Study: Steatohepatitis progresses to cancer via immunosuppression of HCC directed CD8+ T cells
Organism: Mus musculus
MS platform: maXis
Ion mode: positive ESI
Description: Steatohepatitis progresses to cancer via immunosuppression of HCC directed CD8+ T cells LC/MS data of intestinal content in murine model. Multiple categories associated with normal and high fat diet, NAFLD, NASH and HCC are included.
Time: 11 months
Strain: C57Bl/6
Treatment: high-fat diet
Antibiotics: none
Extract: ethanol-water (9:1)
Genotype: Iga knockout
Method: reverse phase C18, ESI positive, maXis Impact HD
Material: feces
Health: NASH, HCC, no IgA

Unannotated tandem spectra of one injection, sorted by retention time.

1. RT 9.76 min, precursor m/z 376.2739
> 83.0832 = 7
> 95.0824 = 11
> 97.0988 = 6
> 112.0265 = 29
> 121.0304 = 5
> 121.0985 = 7
> 123.1142 = 3
> 131.0003 = 10
> 135.1138 = 3
> 149.0103 = 21
> 153.1292 = 2
> 207.1328 = 3
> 223.0480 = 27
> 236.1270 = 2
> 244.1494 = 16
> 245.1543 = 5
> 247.2410 = 10
> 265.2520 = 27
> 266.2567 = 8
> 283.2641 = 4
> 308.0277 = 3
> 321.2098 = 16
> 324.7214 = 2
> 339.2195 = 53
> 339.2867 = 19
> 340.2218 = 7
> 340.2959 = 2
> 357.2370 = 8
> 357.3003 = 17
> 358.3019 = 7
> 374.3119 = 3
> 376.2734 = 100

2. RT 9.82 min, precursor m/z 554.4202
> 112.0255 = 10
> 130.9999 = 6
> 223.0492 = 7
> 244.1505 = 23
> 339.2204 = 13
> 340.2229 = 5
> 376.2744 = 100
> 376.7759 = 42
> 377.2805 = 6
> 395.2471 = 5
> 551.3859 = 6
> 554.4200 = 14

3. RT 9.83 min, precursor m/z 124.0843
> 82.0633 = 6
> 124.0847 = 100

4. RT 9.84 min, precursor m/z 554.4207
> 112.0275 = 12
> 130.9987 = 7
> 149.0090 = 4
> 207.1345 = 7
> 223.0482 = 10
> 244.1502 = 18
> 339.2202 = 26
> 357.2412 = 7
> 376.2743 = 100
> 376.7735 = 63
> 377.2812 = 8
> 378.2791 = 6
> 554.4276 = 20

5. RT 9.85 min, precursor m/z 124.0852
> 79.0549 = 11
> 80.0488 = 11
> 124.0851 = 100

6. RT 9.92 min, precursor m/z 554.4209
> 207.1334 = 4
> 244.1527 = 11
> 321.2089 = 6
> 339.2203 = 22
> 340.2216 = 6
> 357.2325 = 6
> 376.2747 = 100
> 376.7771 = 46
> 377.2777 = 15
> 554.4198 = 22

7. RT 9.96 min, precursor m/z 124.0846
> 76.0094 = 8
> 107.0606 = 5
> 124.0849 = 100

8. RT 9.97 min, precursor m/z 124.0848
> 80.0454 = 6
> 82.0694 = 4
> 83.0581 = 6
> 96.0407 = 4
> 98.9480 = 6
> 115.9620 = 4
> 124.0846 = 100

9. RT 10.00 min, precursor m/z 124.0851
> 95.0820 = 7
> 115.9623 = 6
> 116.9686 = 7
> 124.0848 = 100

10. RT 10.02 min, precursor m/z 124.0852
> 115.9605 = 6
> 124.0841 = 100

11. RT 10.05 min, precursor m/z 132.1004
> 86.0935 = 100
> 96.9772 = 9
> 115.9638 = 6
> 120.0234 = 6
> 121.9641 = 4
> 122.9622 = 9
> 123.9637 = 6
> 132.1005 = 72

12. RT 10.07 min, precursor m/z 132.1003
> 86.0928 = 86
> 109.0167 = 5
> 121.9498 = 5
> 121.9655 = 17
> 123.9602 = 4
> 132.1000 = 100

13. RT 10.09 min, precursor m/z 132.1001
> 86.0928 = 60
> 109.0176 = 8
> 111.0211 = 9
> 113.9603 = 6
> 121.9604 = 7
> 132.0998 = 100

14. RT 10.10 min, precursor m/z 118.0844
> 76.9258 = 5
> 113.0229 = 13
> 118.0833 = 100

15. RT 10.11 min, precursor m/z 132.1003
> 86.0927 = 83
> 86.9752 = 5
> 87.0957 = 7
> 111.0203 = 8
> 115.9620 = 6
> 120.9646 = 7
> 121.9627 = 32
> 132.0998 = 100

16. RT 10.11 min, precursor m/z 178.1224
> 106.9625 = 7
> 119.0494 = 27
> 135.9293 = 5
> 149.0089 = 7
> 150.0988 = 6
> 152.0799 = 5
> 155.0333 = 5
> 155.9737 = 5
> 178.1204 = 100

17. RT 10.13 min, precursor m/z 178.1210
> 119.0451 = 21
> 128.9474 = 10
> 137.0710 = 8
> 138.0978 = 9
> 149.0702 = 8
> 161.1067 = 6
> 169.0026 = 6
> 178.1211 = 100

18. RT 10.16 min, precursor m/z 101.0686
> 76.9314 = 10
> 88.0169 = 26
> 96.9387 = 11
> 98.0065 = 14
> 101.0674 = 100

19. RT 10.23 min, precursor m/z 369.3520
> 81.0696 = 23
> 85.0969 = 7
> 109.0969 = 13
> 111.1181 = 9
> 113.1290 = 7
> 121.1005 = 19
> 124.0823 = 7
> 135.1147 = 10
> 137.1345 = 7
> 145.1006 = 16
> 150.1399 = 8
> 161.1329 = 8
> 179.1756 = 8
> 189.1634 = 8
> 193.1934 = 11
> 203.1777 = 13
> 207.2086 = 9
> 213.0752 = 7
> 215.1813 = 18
> 217.1940 = 10
> 229.1965 = 8
> 230.1987 = 9
> 231.2096 = 9
> 233.2266 = 9
> 242.2044 = 9
> 243.2109 = 14
> 245.2267 = 8
> 271.0275 = 7
> 287.2766 = 7
> 293.2975 = 10
> 301.2883 = 7
> 311.7214 = 7
> 313.2831 = 9
> 321.2277 = 9
> 367.3338 = 17
> 369.3530 = 100

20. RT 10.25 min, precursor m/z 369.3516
> 81.0681 = 10
> 86.0935 = 5
> 111.1155 = 10
> 119.0844 = 4
> 121.0970 = 7
> 122.1062 = 5
> 123.1144 = 8
> 126.1337 = 5
> 133.1026 = 5
> 135.1136 = 7
> 137.1271 = 13
> 149.1279 = 7
> 150.1347 = 8
> 163.1485 = 12
> 175.1530 = 5
> 179.1761 = 5
> 189.1614 = 9
> 201.1642 = 4
> 203.1791 = 8
> 207.0155 = 5
> 215.1770 = 6
> 217.1955 = 8
> 229.2031 = 6
> 243.2113 = 7
> 257.2246 = 5
> 259.2332 = 4
> 273.2455 = 4
> 285.2564 = 8
> 313.2942 = 5
> 345.2679 = 5
> 347.2664 = 5
> 363.2303 = 4
> 367.1656 = 7
> 367.2827 = 9
> 367.3389 = 4
> 369.3534 = 100

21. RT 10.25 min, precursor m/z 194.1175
> 107.9570 = 7
> 126.0609 = 4
> 135.0409 = 25
> 143.0031 = 10
> 151.0957 = 6
> 151.9436 = 9
> 152.0763 = 6
> 153.9471 = 9
> 167.1288 = 9
> 169.9645 = 14
> 194.1188 = 100

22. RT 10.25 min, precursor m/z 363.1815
> 81.0671 = 23
> 93.8840 = 21
> 108.0873 = 16
> 143.0024 = 15
> 154.9951 = 11
> 167.0078 = 11
> 175.9957 = 11
> 179.0947 = 13
> 181.0524 = 24
> 187.0405 = 11
> 189.0097 = 13
> 197.0422 = 11
> 199.0002 = 17
> 207.0119 = 12
> 211.9969 = 12
> 213.0443 = 14
> 214.0392 = 11
> 223.0054 = 12
> 225.0176 = 15
> 229.0339 = 15
> 231.0419 = 13
> 231.1747 = 16
> 234.8924 = 19
> 236.1378 = 11
> 239.2208 = 11
> 241.0507 = 17
> 250.0573 = 16
> 256.0789 = 13
> 267.0648 = 14
> 297.2319 = 33
> 318.3292 = 11
> 343.7402 = 16
> 360.7430 = 15
> 361.1819 = 43
> 361.2796 = 13
> 363.1818 = 100

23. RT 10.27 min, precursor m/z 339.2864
> 148.1216 = 8
> 185.1827 = 13
> 191.1803 = 14
> 195.0618 = 16
> 202.1115 = 9
> 214.0977 = 7
> 249.1387 = 15
> 249.1783 = 10
> 250.9490 = 13
> 303.2240 = 9
> 318.8540 = 19
> 321.2414 = 9
> 325.2730 = 16
> 329.7705 = 15
> 337.1705 = 10
> 337.2195 = 9
> 337.2696 = 31
> 339.2876 = 100

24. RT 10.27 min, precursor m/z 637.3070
> 117.0676 = 3
> 126.0700 = 4
> 142.0956 = 4
> 147.1171 = 11
> 175.0141 = 7
> 181.0253 = 4
> 187.1480 = 4
> 211.0165 = 4
> 225.0630 = 4
> 225.1465 = 3
> 239.0485 = 7
> 245.1520 = 4
> 251.2299 = 5
> 260.9914 = 6
> 265.2029 = 5
> 297.1194 = 4
> 337.0241 = 35
> 379.2043 = 4
> 393.0854 = 23
> 394.0871 = 7
> 431.8364 = 4
> 442.3138 = 5
> 505.2826 = 4
> 510.3967 = 4
> 525.1742 = 12
> 544.6793 = 4
> 581.2459 = 55
> 582.2466 = 26
> 584.4666 = 6
> 600.4040 = 4
> 600.4991 = 5
> 634.4219 = 4
> 634.5420 = 3
> 635.3856 = 6
> 635.4270 = 9
> 637.3060 = 100

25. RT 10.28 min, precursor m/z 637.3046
> 148.1187 = 4
> 161.1310 = 3
> 202.1666 = 3
> 239.0460 = 4
> 240.0563 = 3
> 251.1895 = 3
> 279.2325 = 5
> 293.2143 = 4
> 320.2802 = 3
> 337.0262 = 30
> 393.0843 = 14
> 440.2751 = 3
> 449.1292 = 3
> 469.1224 = 3
> 525.1798 = 21
> 526.1766 = 7
> 581.2420 = 69
> 582.2503 = 18
> 619.4049 = 3
> 633.4575 = 3
> 634.4626 = 6
> 637.3033 = 100

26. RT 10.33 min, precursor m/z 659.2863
> 142.9391 = 3
> 301.2090 = 5
> 307.1831 = 4
> 347.2568 = 3
> 348.2723 = 3
> 379.2817 = 3
> 387.3216 = 3
> 584.2737 = 3
> 585.4780 = 3
> 639.4581 = 7
> 641.4786 = 5
> 643.4382 = 3
> 655.4562 = 6
> 656.4594 = 15
> 657.4686 = 65
> 657.5347 = 8
> 659.2863 = 100

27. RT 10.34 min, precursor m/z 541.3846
> 85.0956 = 3
> 92.9828 = 2
> 104.0036 = 2
> 136.0574 = 2
> 142.0202 = 4
> 187.1105 = 3
> 189.1246 = 3
> 205.0896 = 3
> 208.1052 = 4
> 216.2014 = 3
> 217.1444 = 5
> 222.1589 = 3
> 239.1013 = 4
> 239.1743 = 2
> 247.1293 = 3
> 273.1831 = 3
> 284.9551 = 3
> 290.1963 = 3
> 316.2072 = 4
> 318.2182 = 12
> 393.2846 = 2
> 397.3560 = 3
> 426.7281 = 3
> 449.2545 = 3
> 460.1573 = 2
> 476.1504 = 2
> 480.3244 = 2
> 498.3206 = 3
> 521.3600 = 4
> 523.4026 = 4
> 526.2925 = 3
> 527.4225 = 2
> 538.3202 = 7
> 539.2643 = 4
> 539.3665 = 34
> 541.3871 = 100

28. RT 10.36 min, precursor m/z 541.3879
> 80.9446 = 3
> 107.0827 = 3
> 135.0854 = 3
> 140.0695 = 3
> 152.0872 = 3
> 181.9639 = 3
> 191.1098 = 3
> 235.1967 = 3
> 245.1503 = 4
> 246.1591 = 3
> 262.1449 = 5
> 263.1655 = 4
> 274.1933 = 3
> 278.1387 = 4
> 279.2291 = 4
> 287.1154 = 3
> 290.1819 = 3
> 299.2069 = 3
> 316.2106 = 3
> 318.2249 = 4
> 320.2346 = 4
> 332.2670 = 3
> 346.2343 = 4
> 387.7025 = 3
> 460.3464 = 3
> 491.4506 = 3
> 497.2829 = 5
> 511.3368 = 3
> 521.4362 = 4
> 523.3859 = 3
> 538.2116 = 3
> 538.3187 = 3
> 538.3517 = 6
> 538.4302 = 3
> 539.3663 = 43
> 541.3848 = 100

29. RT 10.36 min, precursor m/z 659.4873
> 195.1316 = 3
> 249.1438 = 4
> 277.2319 = 3
> 301.2126 = 5
> 302.2122 = 4
> 310.2993 = 3
> 318.2133 = 4
> 346.2396 = 3
> 363.2198 = 4
> 379.2780 = 3
> 387.3219 = 7
> 388.3272 = 4
> 557.3000 = 3
> 621.4451 = 4
> 625.4709 = 3
> 639.4548 = 6
> 640.4639 = 3
> 641.4766 = 8
> 643.4894 = 3
> 656.4030 = 6
> 656.4722 = 8
> 657.3430 = 3
> 657.4675 = 65
> 659.4858 = 100

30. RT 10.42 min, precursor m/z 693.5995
> 351.2185 = 7
> 351.2478 = 6
> 351.2875 = 100
> 352.2913 = 20
> 363.2939 = 5
> 365.3023 = 83
> 366.3053 = 17
> 690.4998 = 12
> 690.5735 = 5
> 691.3985 = 4
> 691.4738 = 16
> 691.5068 = 20

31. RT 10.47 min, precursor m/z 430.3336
> 111.1140 = 7
> 120.0801 = 92
> 121.0929 = 6
> 127.1179 = 7
> 131.0444 = 11
> 132.0489 = 6
> 135.1179 = 7
> 150.0549 = 8
> 165.8149 = 10
> 166.0834 = 100
> 168.1562 = 6
> 188.1111 = 6
> 197.0116 = 7
> 203.1011 = 6
> 213.1054 = 7
> 229.1579 = 7
> 251.0208 = 10
> 280.0569 = 6
> 280.1412 = 8
> 294.9416 = 8
> 308.2401 = 6
> 313.2235 = 10
> 318.1703 = 7
> 334.3018 = 7
> 340.2262 = 6
> 345.2346 = 6
> 349.2731 = 7
> 352.2528 = 10
> 369.3549 = 11
> 370.3589 = 9
> 371.1154 = 9
> 384.3305 = 9
> 391.8044 = 7
> 413.3369 = 15
> 427.3025 = 7
> 430.3348 = 57

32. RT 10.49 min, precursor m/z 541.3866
> 131.0606 = 3
> 142.0238 = 6
> 173.1386 = 4
> 185.1228 = 6
> 190.1286 = 6
> 209.1368 = 4
> 217.0849 = 4
> 233.0688 = 4
> 260.1398 = 5
> 267.0013 = 4
> 279.2273 = 5
> 284.3037 = 4
> 285.9984 = 4
> 290.1837 = 5
> 303.0427 = 4
> 311.1466 = 4
> 318.2133 = 9
> 319.2145 = 4
> 321.2410 = 5
> 327.1354 = 4
> 346.2355 = 5
> 347.2667 = 5
> 355.0716 = 4
> 361.2411 = 4
> 371.0989 = 6
> 373.1024 = 4
> 386.3680 = 5
> 451.9442 = 5
> 495.3619 = 6
> 496.2740 = 4
> 513.3572 = 4
> 520.2785 = 4
> 521.4056 = 4
> 538.3514 = 6
> 539.3732 = 41
> 541.3882 = 100

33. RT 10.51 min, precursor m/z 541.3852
> 125.0938 = 3
> 140.0674 = 4
> 142.0258 = 2
> 163.0758 = 2
> 166.0984 = 3
> 167.0620 = 2
> 167.0761 = 2
> 189.1249 = 3
> 193.0840 = 2
> 195.1178 = 2
> 223.0742 = 2
> 227.0394 = 2
> 235.1317 = 2
> 259.1994 = 2
> 261.2169 = 2
> 262.1543 = 4
> 268.9936 = 2
> 285.0150 = 3
> 285.9956 = 2
> 316.1931 = 2
> 318.2170 = 8
> 319.2162 = 2
> 329.2543 = 2
> 355.0671 = 2
> 369.3372 = 3
> 372.0996 = 4
> 374.0914 = 3
> 400.2964 = 2
> 421.8224 = 2
> 503.3918 = 2
> 523.3685 = 4
> 527.4046 = 6
> 538.4380 = 3
> 539.3070 = 4
> 539.3707 = 28
> 541.3850 = 100

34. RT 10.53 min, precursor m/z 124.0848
> 123.0485 = 10
> 123.0897 = 18
> 123.9441 = 7
> 123.9621 = 41
> 124.0025 = 4
> 124.0374 = 81
> 124.0639 = 5
> 124.0852 = 100
> 124.1157 = 6

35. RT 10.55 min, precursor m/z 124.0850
> 96.0768 = 6
> 107.0561 = 7
> 124.0854 = 100

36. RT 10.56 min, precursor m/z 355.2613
> 120.0889 = 3
> 121.0844 = 4
> 132.0793 = 3
> 137.1315 = 3
> 138.1249 = 5
> 141.1255 = 3
> 169.0948 = 3
> 172.0935 = 3
> 221.9415 = 3
> 258.8349 = 4
> 265.2553 = 3
> 273.1901 = 3
> 284.1105 = 2
> 291.3009 = 2
> 320.3026 = 3
> 331.3078 = 14
> 332.3025 = 5
> 335.7634 = 5
> 336.1895 = 3
> 337.2541 = 3
> 339.2843 = 3
> 353.2287 = 6
> 353.2721 = 13
> 353.3007 = 18
> 353.4367 = 4
> 355.2631 = 100

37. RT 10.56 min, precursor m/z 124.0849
> 123.0924 = 15
> 123.9612 = 10
> 124.0379 = 59
> 124.0848 = 100

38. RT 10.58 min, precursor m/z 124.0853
> 80.0504 = 6
> 84.0428 = 6
> 124.0859 = 100

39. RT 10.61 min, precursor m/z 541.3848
> 106.0623 = 2
> 123.0410 = 2
> 152.0807 = 2
> 173.1328 = 2
> 175.1042 = 2
> 177.0730 = 2
> 183.1488 = 2
> 191.1037 = 2
> 207.1310 = 2
> 219.1340 = 2
> 224.0678 = 2
> 234.1205 = 2
> 247.1324 = 2
> 249.1507 = 2
> 290.2232 = 2
> 301.2235 = 2
> 303.2229 = 2
> 307.2612 = 2
> 318.2213 = 4
> 319.2160 = 5
> 329.1711 = 2
> 346.2600 = 2
> 347.2509 = 2
> 348.2618 = 2
> 373.0843 = 2
> 486.4125 = 2
> 521.3817 = 2
> 521.4220 = 2
> 523.3765 = 2
> 525.3691 = 2
> 538.3703 = 2
> 538.4037 = 2
> 538.4516 = 2
> 539.3079 = 3
> 539.3700 = 35
> 541.3860 = 100

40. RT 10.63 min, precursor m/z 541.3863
> 133.1001 = 2
> 142.0234 = 5
> 171.1216 = 2
> 189.1271 = 3
> 190.1265 = 3
> 205.1245 = 2
> 234.0988 = 2
> 262.1484 = 3
> 300.2025 = 2
> 300.2882 = 4
> 301.2151 = 2
> 303.2284 = 2
> 316.2020 = 2
> 318.2199 = 4
> 319.1895 = 2
> 354.2968 = 2
> 369.3349 = 2
> 376.7363 = 2
> 381.2976 = 2
> 398.3822 = 2
> 421.7458 = 2
> 437.3540 = 2
> 485.2475 = 2
> 485.3510 = 2
> 497.2904 = 2
> 521.3969 = 2
> 521.4241 = 2
> 523.3522 = 2
> 530.4308 = 3
> 538.3297 = 3
> 538.3865 = 4
> 538.4986 = 2
> 538.9368 = 2
> 539.3013 = 4
> 539.3712 = 31
> 541.3863 = 100
